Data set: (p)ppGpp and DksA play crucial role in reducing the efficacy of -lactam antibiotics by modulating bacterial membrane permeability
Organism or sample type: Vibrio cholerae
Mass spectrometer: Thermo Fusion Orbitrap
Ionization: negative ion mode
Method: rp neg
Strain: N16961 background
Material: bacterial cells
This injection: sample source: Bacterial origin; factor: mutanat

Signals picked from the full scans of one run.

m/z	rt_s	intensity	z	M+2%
286.9762	526	2.3e4	-	-
202.9937	526	2.0e4	-	-
368.8898	526	1.8e4	-	-
582.8810	526	1.7e4	-	-
363.0088	526	1.2e4	-	-
342.0026	526	1.1e4	-	-
284.9248	526	9.5e3	-	-
234.9837	526	8.5e3	-	-
288.9367	526	8.5e3	-	-
395.0349	526	7.5e3	-	-
230.9000	526	7.1e3	-	-
292.9870	527	2.9e4	-	-
757.1694	527	2.6e4	1	-
215.9218	527	2.3e4	-	-
300.9685	527	1.1e4	-	-
166.9243	527	1.1e4	-	-
396.9944	527	9.5e3	-	-
289.0080	529	3.8e4	-	-
327.9875	529	3.6e4	-	-
288.9918	529	3.3e4	-	-
294.9536	529	3.1e4	-	-
218.9887	529	2.1e4	-	-
235.0001	529	1.5e4	-	-
271.0175	529	1.1e4	-	-
200.9981	529	1.0e4	-	-
369.0192	529	9.7e3	-	-
384.8624	529	9.0e3	-	-
146.9874	529	8.7e3	-	-
354.9837	531	3.3e4	-	-
313.1196	531	2.5e4	-	-
394.8910	531	2.4e4	-	-
319.0387	531	1.8e4	-	-
353.0246	531	1.7e4	-	-
436.8773	531	1.4e4	-	-
298.9965	531	1.4e4	-	-
224.9792	531	1.3e4	-	-
578.8690	531	1.2e4	-	-
605.8883	531	1.2e4	-	-
275.0123	531	1.1e4	-	-
329.0231	531	9.6e3	-	-
469.9131	533	2.9e4	-	-
223.0970	533	2.3e4	-	-
327.0049	533	2.2e4	-	-
174.0019	533	2.1e4	-	-
401.0418	533	2.0e4	-	-
463.0214	533	1.7e4	-	-
146.9613	533	1.6e4	-	-
463.8962	533	1.5e4	-	-
349.0293	533	1.4e4	-	-
301.0077	533	1.3e4	-	-
269.0220	533	1.3e4	-	-
445.0317	533	1.2e4	-	-
297.0169	533	1.1e4	-	-
91.0138	533	1.1e4	-	-
212.9982	533	9.1e3	-	-
385.8800	533	8.6e3	-	-
419.0324	535	3.8e4	-	-
446.9061	535	3.2e4	-	-
259.9339	535	3.1e4	-	-
303.0074	535	3.1e4	-	-
274.9923	535	3.0e4	-	-
324.9931	535	2.4e4	-	-
351.0450	535	1.7e4	-	-
430.9284	535	1.3e4	-	-
352.9123	535	1.1e4	-	-
277.0114	535	1.1e4	-	-
650.8686	535	9.3e3	-	-
298.8876	535	9.2e3	-	-
283.0014	536	3.3e4	-	-
442.8941	536	2.4e4	-	-
322.9774	536	2.2e4	-	-
398.9901	536	2.0e4	-	-
429.0368	536	1.5e4	-	-
413.0256	536	1.3e4	-	-
402.9850	536	1.3e4	-	-
335.0338	536	1.1e4	-	-
483.0286	536	1.0e4	-	-
343.0196	538	3.0e4	-	-
371.0150	538	2.8e4	-	-
255.9220	538	2.0e4	-	-
255.0062	538	1.9e4	-	-
160.9760	538	1.6e4	-	-
478.9973	538	1.3e4	-	-
375.9852	538	1.2e4	-	-
251.0114	538	1.0e4	-	-
287.0125	540	3.2e4	-	-
166.0509	540	3.1e4	-	-
463.1612	540	2.9e4	-	-
514.8935	540	2.5e4	-	-
316.9869	540	2.0e4	-	-
417.1558	540	1.8e4	-	-
220.9844	540	1.7e4	-	-
317.0230	540	1.7e4	-	-
270.9812	540	1.5e4	-	-
389.0253	540	1.5e4	-	-
359.9928	540	1.5e4	-	-
376.9038	540	1.2e4	-	-
396.8912	540	1.0e4	-	-
362.9410	542	3.5e4	-	-
344.9963	542	2.9e4	-	-
